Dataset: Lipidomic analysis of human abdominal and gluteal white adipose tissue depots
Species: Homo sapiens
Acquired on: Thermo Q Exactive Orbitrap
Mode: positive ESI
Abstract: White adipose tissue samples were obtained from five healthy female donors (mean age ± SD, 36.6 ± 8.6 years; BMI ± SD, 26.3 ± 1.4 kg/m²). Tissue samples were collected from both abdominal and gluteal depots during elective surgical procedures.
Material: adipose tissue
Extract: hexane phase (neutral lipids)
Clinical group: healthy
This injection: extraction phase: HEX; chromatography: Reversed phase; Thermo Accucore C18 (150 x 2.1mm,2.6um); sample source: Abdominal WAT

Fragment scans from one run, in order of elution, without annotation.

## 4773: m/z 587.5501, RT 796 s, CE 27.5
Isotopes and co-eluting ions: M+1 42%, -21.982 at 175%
strong (>30%): 587.5501
weak (<5%): 96.9643

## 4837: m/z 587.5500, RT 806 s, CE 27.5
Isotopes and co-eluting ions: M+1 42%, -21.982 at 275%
strong (>30%): 587.5504
weak (<5%): 587.4530 587.6281 587.6472

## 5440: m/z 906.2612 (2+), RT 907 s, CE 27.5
strong (>30%): 225.0434 239.0955 299.0624 355.0706 359.0291 429.0899
medium (5-30%): 167.0559 285.0103 415.1286 419.0869

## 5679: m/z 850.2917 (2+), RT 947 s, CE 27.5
strong (>30%): 167.0560 225.0435 239.0957 240.0955 241.0919 299.0626 301.0592 551.5048 577.5208
medium (5-30%): 227.0399

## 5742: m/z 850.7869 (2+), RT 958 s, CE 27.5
strong (>30%): 551.5047 577.5208
medium (5-30%): 239.0956 265.2533 549.4892 550.4926 605.5518
weak (<5%): 121.1017 123.1174 239.2377

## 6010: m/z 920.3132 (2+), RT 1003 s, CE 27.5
strong (>30%): 225.0433 239.0954 299.0623
medium (5-30%): 167.0558 209.1028 221.0847 281.1425 285.1010 295.1038 369.1226

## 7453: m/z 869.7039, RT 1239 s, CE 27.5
strong (>30%): 67.0550 69.0706 71.0864 81.0707 83.0862 85.1017 95.0861 96.9649 135.1169 600.1865

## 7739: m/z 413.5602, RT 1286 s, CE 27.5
strong (>30%): 66.0716 96.9640
medium (5-30%): 130.0959 362.9627

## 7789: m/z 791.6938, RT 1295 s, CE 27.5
strong (>30%): 69.0705 71.0863 96.9644 133.0860 135.1177 149.9699 188.0355 365.9048 471.4857 689.5735

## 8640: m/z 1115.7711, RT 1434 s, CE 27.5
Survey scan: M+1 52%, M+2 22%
strong (>30%): 90.9774 158.9645
medium (5-30%): 226.9520 911.8064

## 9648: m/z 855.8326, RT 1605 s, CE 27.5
strong (>30%): 98.9848 159.0421
weak (<5%): 71.0864 85.1019 116.9953 577.5204 599.5021

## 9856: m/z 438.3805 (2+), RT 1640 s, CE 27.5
strong (>30%): 80.9486 89.0604 133.0864 239.1495
medium (5-30%): 90.9773 107.9674 151.0967 158.9644 177.1127 216.9232

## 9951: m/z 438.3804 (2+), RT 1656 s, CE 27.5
strong (>30%): 89.0604 133.0864 239.1495
medium (5-30%): 65.6272 80.9486 90.9774 107.9675 149.1176 177.1126 216.9232

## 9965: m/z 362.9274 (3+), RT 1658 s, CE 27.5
strong (>30%): 90.9774 158.9645
medium (5-30%): 89.0605 226.9521 251.0471
weak (<5%): 96.9643 133.0863 139.0428 149.0237 195.1232

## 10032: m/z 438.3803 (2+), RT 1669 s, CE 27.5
strong (>30%): 89.0604 133.0863 239.1495
medium (5-30%): 80.9486 90.9773 107.9674 149.1177 158.9645 177.1125 216.9232

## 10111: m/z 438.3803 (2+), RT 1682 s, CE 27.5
strong (>30%): 80.9486 89.0604 133.0863 239.1495
medium (5-30%): 90.9773 107.9673 149.1177 158.9645 177.1127 216.9232

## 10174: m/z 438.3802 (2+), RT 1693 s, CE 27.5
strong (>30%): 89.0604 133.0863 239.1494
medium (5-30%): 80.9486 90.9773 107.9674 149.1176 158.9643 177.1125 216.9230

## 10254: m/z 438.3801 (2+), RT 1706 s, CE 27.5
strong (>30%): 89.0604 133.0863 239.1495
medium (5-30%): 65.8001 80.9486 90.9773 107.9674 158.9644 177.1127 216.9234

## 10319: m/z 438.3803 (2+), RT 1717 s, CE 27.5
strong (>30%): 80.9486 89.0604 133.0863 239.1495
medium (5-30%): 65.8016 90.9773 107.9674 158.9645 177.1126 216.9232

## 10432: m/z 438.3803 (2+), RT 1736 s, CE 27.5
strong (>30%): 80.9486 89.0604 133.0863 239.1494
medium (5-30%): 90.9773 107.9674 149.1176 158.9644 177.1127 216.9232

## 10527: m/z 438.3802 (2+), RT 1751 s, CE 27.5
strong (>30%): 80.9486 89.0604 133.0863 239.1496
medium (5-30%): 90.9773 107.9674 151.0967 158.9644 177.1127 216.9230

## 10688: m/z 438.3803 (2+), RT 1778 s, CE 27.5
strong (>30%): 80.9486 89.0604 133.0863 239.1494
medium (5-30%): 90.9773 107.9673 149.1177 158.9644 177.1125 216.9231

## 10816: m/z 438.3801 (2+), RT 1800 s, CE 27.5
strong (>30%): 80.9486 89.0604 133.0863 239.1494
medium (5-30%): 90.9773 107.9673 149.1178 158.9644 177.1126 216.9233

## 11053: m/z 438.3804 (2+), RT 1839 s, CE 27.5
strong (>30%): 89.0604 133.0863 239.1495
medium (5-30%): 80.9486 90.9774 107.9674 149.1177 158.9646 177.1125 216.9232

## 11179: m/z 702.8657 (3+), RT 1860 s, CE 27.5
strong (>30%): 226.9521
medium (5-30%): 158.9645 362.9272
weak (<5%): 294.9395 430.9142

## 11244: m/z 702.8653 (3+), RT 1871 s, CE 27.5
strong (>30%): 226.9519
medium (5-30%): 158.9644 294.9396 362.9269
weak (<5%): 430.9146

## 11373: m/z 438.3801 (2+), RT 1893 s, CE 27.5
strong (>30%): 80.9486 89.0604 133.0863 239.1494
medium (5-30%): 90.9773 107.9673 149.1177 151.0969 158.9644 216.9232

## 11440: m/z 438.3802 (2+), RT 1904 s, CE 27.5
strong (>30%): 80.9486 89.0604 133.0863 239.1494
medium (5-30%): 90.9773 107.9675 149.1177 158.9647 177.1125 216.9233

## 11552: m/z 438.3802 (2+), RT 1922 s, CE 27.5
strong (>30%): 80.9487 89.0604 133.0863 239.1496
medium (5-30%): 90.9773 107.9673 149.1178 158.9645 177.1126 216.9231

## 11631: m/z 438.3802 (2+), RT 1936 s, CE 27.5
strong (>30%): 80.9486 89.0604 133.0863 239.1495
medium (5-30%): 65.6452 90.9773 107.9675 158.9646 177.1127 216.9232
